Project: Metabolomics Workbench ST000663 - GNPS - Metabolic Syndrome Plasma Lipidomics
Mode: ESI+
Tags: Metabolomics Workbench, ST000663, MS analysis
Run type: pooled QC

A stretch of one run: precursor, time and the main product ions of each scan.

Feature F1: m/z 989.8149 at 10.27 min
Major (> 50 %): 355.071, 371.098. Moderate (10–50 %): 223.064, 281.052, 297.079, 341.020, 356.068, 372.103, 429.088, 430.093, 445.116, 503.100, 904.754. Minor (≤ 10 %): 207.033, 267.002, 285.005, 342.023, 446.117, 519.134, 604.536, 903.732, 972.695.

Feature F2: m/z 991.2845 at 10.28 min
Major (> 50 %): 991.279. Moderate (10–50 %): 281.054, 282.052, 341.015, 355.070, 356.070, 357.069, 371.101, 372.101, 373.102, 429.086, 430.096, 445.117. Minor (≤ 10 %): 297.078, 298.081, 299.066, 342.012, 343.018, 431.077, 431.096, 446.116, 447.118.

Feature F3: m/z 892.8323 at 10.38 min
Major (> 50 %): 892.824. Moderate (10–50 %): 88.114. Minor (≤ 10 %): 577.519, 579.540, 589.518, 605.546, 857.703.

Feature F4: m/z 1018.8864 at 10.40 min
Major (> 50 %): 88.113, 958.693, 958.757, 959.686, 1001.719. Moderate (10–50 %): 575.491, 576.503, 578.552, 704.488, 830.686, 848.752, 854.731, 956.706, 958.725, 1000.674, 1000.712, 1001.683. Minor (≤ 10 %): 603.528, 960.547.

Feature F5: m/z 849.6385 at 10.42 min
Major (> 50 %): 575.501, 576.505. Moderate (10–50 %): 549.486, 550.489, 551.501, 552.505, 577.517, 578.520. Minor (≤ 10 %): 603.533, 604.536, 832.744.

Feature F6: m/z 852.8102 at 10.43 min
Major (> 50 %): 553.503, 577.509, 578.516, 579.522. Moderate (10–50 %): 549.484, 550.490, 551.491, 552.505, 554.511, 575.504, 576.505, 580.516, 580.533, 581.522, 607.558. Minor (≤ 10 %): 81.070, 264.229, 555.505, 576.652, 605.524, 834.764, 835.739.

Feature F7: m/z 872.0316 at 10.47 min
Major (> 50 %): 184.075, 572.568, 572.591, 598.588, 601.512, 784.568, 784.596. Moderate (10–50 %): 574.595, 854.812.

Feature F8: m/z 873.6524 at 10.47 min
Major (> 50 %): 575.509, 577.520, 601.520. Moderate (10–50 %): 574.484, 576.515, 598.593, 600.503, 600.518, 602.529, 603.551, 786.603, 856.736, 856.764. Minor (≤ 10 %): 573.498, 577.492, 578.543, 599.373, 612.816, 857.751.

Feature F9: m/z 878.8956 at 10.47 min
Major (> 50 %): 577.508, 578.513, 579.520, 580.529, 603.526, 604.525, 605.530. Moderate (10–50 %): 576.503, 581.531, 602.522, 861.768. Minor (≤ 10 %): 263.237, 264.239, 314.275, 340.297, 601.501, 606.541, 607.543, 843.755, 860.765.

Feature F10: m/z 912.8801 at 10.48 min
Major (> 50 %): 591.533, 894.858. Moderate (10–50 %): 264.269, 589.519, 599.499, 601.517, 603.532, 613.518, 614.622, 615.531, 625.514, 627.530, 639.531, 895.770. Minor (≤ 10 %): 269.226, 287.237, 339.288, 563.498, 565.514, 575.501, 577.518, 630.624.

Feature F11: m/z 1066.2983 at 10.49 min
Major (> 50 %): 1066.305. Moderate (10–50 %): 281.050, 299.063, 341.019, 355.070, 356.071, 357.074, 371.103, 372.105, 373.098, 429.087, 445.114. Minor (≤ 10 %): 267.002, 343.021, 358.064, 359.027, 359.062, 374.092, 430.088, 446.122, 447.117, 448.138.

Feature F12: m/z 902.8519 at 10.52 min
Major (> 50 %): 602.521, 603.526, 604.538, 605.541. Moderate (10–50 %): 600.506, 601.515, 628.537, 629.540, 885.780. Minor (≤ 10 %): 577.513, 578.520, 579.523, 599.503, 606.552, 607.555, 867.770.

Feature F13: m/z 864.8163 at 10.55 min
Major (> 50 %): 564.506, 565.509, 590.519, 591.524. Moderate (10–50 %): 563.501, 566.519, 567.524, 576.505, 577.513, 578.519, 579.524, 589.516, 592.533, 604.537, 605.540. Minor (≤ 10 %): 549.491, 562.491, 575.499, 593.543, 603.528, 619.558, 847.765.

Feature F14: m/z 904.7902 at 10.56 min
Major (> 50 %): 603.519, 604.535, 605.538. Moderate (10–50 %): 564.501, 565.508, 577.516, 579.520, 580.534, 581.534, 602.514, 602.533, 606.555, 607.539, 608.565, 628.528, 630.537, 887.787. Minor (≤ 10 %): 578.524, 601.495, 629.550, 631.549, 887.823.

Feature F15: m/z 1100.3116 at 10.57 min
Major (> 50 %): 1100.313. Moderate (10–50 %): 355.069, 371.102, 429.088, 445.121. Minor (≤ 10 %): 207.030, 221.086, 223.064, 281.052, 297.083, 299.066, 341.017, 356.080, 359.021, 372.113, 415.029, 503.111, 519.135, 577.125, 889.263.

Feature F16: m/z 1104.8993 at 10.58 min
Major (> 50 %): 356.078, 357.070, 371.104, 391.284, 446.117, 447.120, 448.124, 876.804. Moderate (10–50 %): 281.046, 283.044, 342.013, 355.070, 372.092, 373.098, 373.114, 374.098, 375.091, 429.084, 431.078, 431.095, 445.113, 882.756.

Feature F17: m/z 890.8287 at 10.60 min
Major (> 50 %): 590.521, 591.528, 592.532, 593.537, 602.525, 603.523. Moderate (10–50 %): 575.505, 576.508, 577.510, 589.515, 601.514, 604.543, 605.540, 616.525, 617.539, 872.854, 873.770. Minor (≤ 10 %): 578.519, 579.518, 588.507, 618.557, 872.886.

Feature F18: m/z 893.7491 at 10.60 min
Major (> 50 %): 893.743. Moderate (10–50 %): 828.674. Minor (≤ 10 %): 59.062, 575.512, 577.540, 591.538.

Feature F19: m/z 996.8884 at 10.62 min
Major (> 50 %): 996.894. Moderate (10–50 %): 88.113.

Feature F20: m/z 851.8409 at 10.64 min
Major (> 50 %): 552.505, 578.521. Moderate (10–50 %): 551.502, 577.518. Minor (≤ 10 %): 550.489.

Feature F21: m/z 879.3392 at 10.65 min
Major (> 50 %): 578.521, 579.524, 604.537, 605.540. Moderate (10–50 %): 577.515, 603.532. Minor (≤ 10 %): 576.505, 580.534, 581.538, 861.778.

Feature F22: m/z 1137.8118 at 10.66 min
Major (> 50 %): 1137.821. Moderate (10–50 %): 355.070, 371.100, 429.088, 445.120. Minor (≤ 10 %): 221.085, 223.066, 225.046, 266.996, 281.051, 297.079, 299.063, 341.019, 356.067, 359.022, 372.102, 415.039, 430.082, 446.120, 503.104, 519.130, 577.139.

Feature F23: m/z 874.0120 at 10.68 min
Major (> 50 %): 574.589, 576.504, 600.507. Moderate (10–50 %): 369.357, 572.479, 573.485, 574.488, 575.487, 575.535, 576.610, 599.497, 603.531, 786.602, 856.733. Minor (≤ 10 %): 576.532, 591.512, 595.581, 599.514, 600.622, 601.514, 602.513, 602.544.

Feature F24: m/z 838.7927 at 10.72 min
Major (> 50 %): 565.519. Moderate (10–50 %): 537.488, 551.502, 579.530. Minor (≤ 10 %): 369.353, 551.539, 593.545, 773.546.

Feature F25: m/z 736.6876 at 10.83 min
Major (> 50 %): 88.112, 701.573. Moderate (10–50 %): 88.077, 194.993, 369.362, 449.302, 719.589. Minor (≤ 10 %): 178.999, 358.978, 369.343, 431.288, 671.344, 683.563.

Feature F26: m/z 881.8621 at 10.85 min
Major (> 50 %): 579.524, 580.530, 581.539, 582.542, 607.554, 608.559. Moderate (10–50 %): 552.506, 578.521, 606.551. Minor (≤ 10 %): 551.500, 577.518, 605.547.

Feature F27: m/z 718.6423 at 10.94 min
Major (> 50 %): 369.350. Moderate (10–50 %): 397.388. Minor (≤ 10 %): 147.120, 184.080, 243.211, 273.255, 369.385, 701.502, 718.643.

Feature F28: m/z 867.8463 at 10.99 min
Major (> 50 %): 580.536. Moderate (10–50 %): 579.533.

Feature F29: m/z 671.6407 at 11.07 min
Major (> 50 %): 370.354, 371.359. Moderate (10–50 %): 369.352, 372.356. Minor (≤ 10 %): 135.115, 165.161, 243.213, 259.234, 371.850, 671.635.

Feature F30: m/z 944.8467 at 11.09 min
Major (> 50 %): 944.852. Moderate (10–50 %): 603.532, 645.581, 857.734. Minor (≤ 10 %): 165.091, 441.374, 443.392, 575.501, 577.515, 591.453, 643.556, 644.565, 647.590, 671.594, 673.608, 927.833.

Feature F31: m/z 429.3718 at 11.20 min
Major (> 50 %): 165.087, 429.368. Moderate (10–50 %): 149.092, 177.094, 233.154, 383.328. Minor (≤ 10 %): 175.119.

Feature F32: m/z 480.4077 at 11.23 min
Major (> 50 %): 88.113. Moderate (10–50 %): 89.118, 102.130, 281.045, 372.969, 463.387.

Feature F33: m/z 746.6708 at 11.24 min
Major (> 50 %): 369.354. Moderate (10–50 %): 746.662. Minor (≤ 10 %): 71.088, 184.074, 243.235, 649.468.

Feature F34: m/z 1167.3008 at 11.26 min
Major (> 50 %): 1167.312. Moderate (10–50 %): 281.051, 355.070, 371.103, 429.081, 429.373, 430.373, 445.112, 445.372, 1131.919, 1149.954. Minor (≤ 10 %): 267.004, 299.063, 341.014, 356.080, 445.132, 446.121, 503.120, 999.779, 1017.823, 1101.932, 1103.876.

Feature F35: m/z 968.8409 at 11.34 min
Major (> 50 %): 671.631. Moderate (10–50 %): 599.501, 669.612, 671.574, 951.868. Minor (≤ 10 %): 369.351, 575.504, 601.523, 603.528, 669.563, 673.650, 695.633.

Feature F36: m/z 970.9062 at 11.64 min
Major (> 50 %): 671.630, 673.646. Moderate (10–50 %): 601.514, 953.881. Minor (≤ 10 %): 369.349, 599.502, 603.530, 671.566, 675.661, 697.655, 845.536, 905.640.

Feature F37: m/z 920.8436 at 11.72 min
Major (> 50 %): 623.573, 920.839. Moderate (10–50 %): 647.574. Minor (≤ 10 %): 367.337, 369.351, 647.637.

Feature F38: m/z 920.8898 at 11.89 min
Major (> 50 %): 621.615, 647.629, 920.893. Moderate (10–50 %): 577.517, 649.641, 903.866. Minor (≤ 10 %): 369.348, 619.603, 623.574, 675.669, 860.599.

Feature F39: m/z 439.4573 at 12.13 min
Major (> 50 %): 88.113. Moderate (10–50 %): 102.126, 214.956, 319.196, 352.357, 439.463. Minor (≤ 10 %): 256.966.

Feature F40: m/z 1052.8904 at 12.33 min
Major (> 50 %): 814.717, 1052.899. Moderate (10–50 %): 579.438, 635.500, 1035.869. Minor (≤ 10 %): 979.807.

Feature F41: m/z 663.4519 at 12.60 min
Major (> 50 %): 663.448. Moderate (10–50 %): 439.205, 495.266, 551.329, 607.386. Minor (≤ 10 %): 102.130, 273.168, 383.145, 576.410, 603.166, 603.256, 607.416.

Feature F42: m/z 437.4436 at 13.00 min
Major (> 50 %): 88.112, 256.964. Moderate (10–50 %): 149.023, 150.028, 274.977, 290.983, 316.983, 377.197, 377.239, 392.285, 420.316, 437.439. Minor (≤ 10 %): 59.062, 102.131, 167.036, 317.103, 323.120, 357.139, 377.028, 377.047, 394.983, 402.339.

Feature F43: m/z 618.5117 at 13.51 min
Major (> 50 %): 618.509. Moderate (10–50 %): 88.112, 413.265. Minor (≤ 10 %): 102.126, 413.278.

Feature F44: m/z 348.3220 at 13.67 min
Major (> 50 %): 295.227, 331.248, 348.326. Moderate (10–50 %): 185.117, 202.001, 276.894, 277.214, 294.906, 313.236, 313.274, 331.286. Minor (≤ 10 %): 88.113, 98.985, 112.077, 113.060, 165.128, 183.988, 239.238, 262.982, 313.202, 331.004, 331.177.

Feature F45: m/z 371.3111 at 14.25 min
Major (> 50 %): 268.977. Moderate (10–50 %): 166.953, 194.958, 266.977, 268.264. Minor (≤ 10 %): 59.063, 88.111, 102.129, 129.055, 164.954, 184.964, 285.006, 354.214, 354.370.

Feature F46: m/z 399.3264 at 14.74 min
Major (> 50 %): 338.967, 399.323. Moderate (10–50 %): 256.964, 339.152, 356.980, 381.311. Minor (≤ 10 %): 88.113, 128.954, 173.092, 199.072, 274.971, 294.962, 296.293, 299.163, 338.916.

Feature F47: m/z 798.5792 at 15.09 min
Major (> 50 %): 391.283. Moderate (10–50 %): 149.023, 798.585. Minor (≤ 10 %): 167.033, 261.147, 279.158.

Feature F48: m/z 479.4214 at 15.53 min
Major (> 50 %): 88.113. Moderate (10–50 %): 89.116.

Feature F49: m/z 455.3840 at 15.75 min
Major (> 50 %): 414.268. Moderate (10–50 %): 413.266, 455.383. Minor (≤ 10 %): 88.113, 102.130, 438.352.

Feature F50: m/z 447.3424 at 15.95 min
Major (> 50 %): 149.022, 365.140, 387.203, 447.345. Moderate (10–50 %): 167.034, 308.989, 333.294, 342.999, 345.043, 387.109. Minor (≤ 10 %): 85.102, 102.128, 298.984, 342.955, 345.023, 387.030, 406.307.

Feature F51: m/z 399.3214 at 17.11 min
Major (> 50 %): 338.968, 399.324. Moderate (10–50 %): 256.965, 356.977, 381.315. Minor (≤ 10 %): 88.113, 173.095, 175.115, 180.980, 199.075, 234.905, 274.976, 299.163, 339.049, 339.155, 382.376.

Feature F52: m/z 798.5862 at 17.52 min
Major (> 50 %): 391.284. Moderate (10–50 %): 149.023, 798.585. Minor (≤ 10 %): 167.034, 261.148, 279.158, 408.308.

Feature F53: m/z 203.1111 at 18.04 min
Major (> 50 %): 82.999, 101.009. Moderate (10–50 %): 119.018, 143.054, 161.063, 203.114. Minor (≤ 10 %): 67.054, 102.010, 102.967, 111.006, 132.067, 139.088, 143.016, 143.022, 143.033, 161.027, 173.107, 186.113, 187.116.

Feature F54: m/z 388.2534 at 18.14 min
Major (> 50 %): 371.230. Moderate (10–50 %): 89.061, 129.052, 177.108, 259.193, 328.081, 371.320. Minor (≤ 10 %): 111.043, 133.087, 147.063, 221.961, 239.153, 264.953, 268.072, 327.200, 328.012.

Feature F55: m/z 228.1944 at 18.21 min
Major (> 50 %): 228.193. Moderate (10–50 %): 55.058, 67.055, 81.071, 83.086, 95.086, 109.101, 119.086, 133.100, 137.096, 175.148, 193.159, 211.168. Minor (≤ 10 %): 69.072, 93.072, 97.103, 105.041, 147.116, 149.059, 211.091, 211.132, 211.182.

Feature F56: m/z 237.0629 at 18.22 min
Major (> 50 %): 98.976, 158.996. Moderate (10–50 %): 116.968, 159.034, 177.010, 195.035. Minor (≤ 10 %): 56.965, 116.985, 134.982, 177.043, 219.017, 219.054, 219.091, 237.064.

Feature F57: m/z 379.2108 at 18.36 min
Major (> 50 %): 214.953. Moderate (10–50 %): 149.022, 172.945, 232.964, 256.964, 258.959, 275.011. Minor (≤ 10 %): 154.936, 196.944, 198.959, 256.997, 257.965, 274.924, 274.974, 276.956, 276.976, 318.961, 318.995, 336.971, 337.010.

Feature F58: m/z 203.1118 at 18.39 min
Major (> 50 %): 82.999, 101.008. Moderate (10–50 %): 119.020, 143.018, 143.054, 161.029, 161.066, 203.110. Minor (≤ 10 %): 101.952, 102.009, 139.117, 144.053, 170.108, 173.106, 185.047, 185.085, 186.112.

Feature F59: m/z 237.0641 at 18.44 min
Major (> 50 %): 98.976, 158.996. Moderate (10–50 %): 116.968, 159.032, 177.007, 195.036, 219.055. Minor (≤ 10 %): 116.986, 177.043, 219.016, 219.093.

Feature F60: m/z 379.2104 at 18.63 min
Major (> 50 %): 214.953. Moderate (10–50 %): 149.022, 172.943, 232.964, 256.964, 258.959, 275.010. Minor (≤ 10 %): 154.931, 196.942, 257.002, 274.973, 276.958, 276.976, 319.000, 337.007.
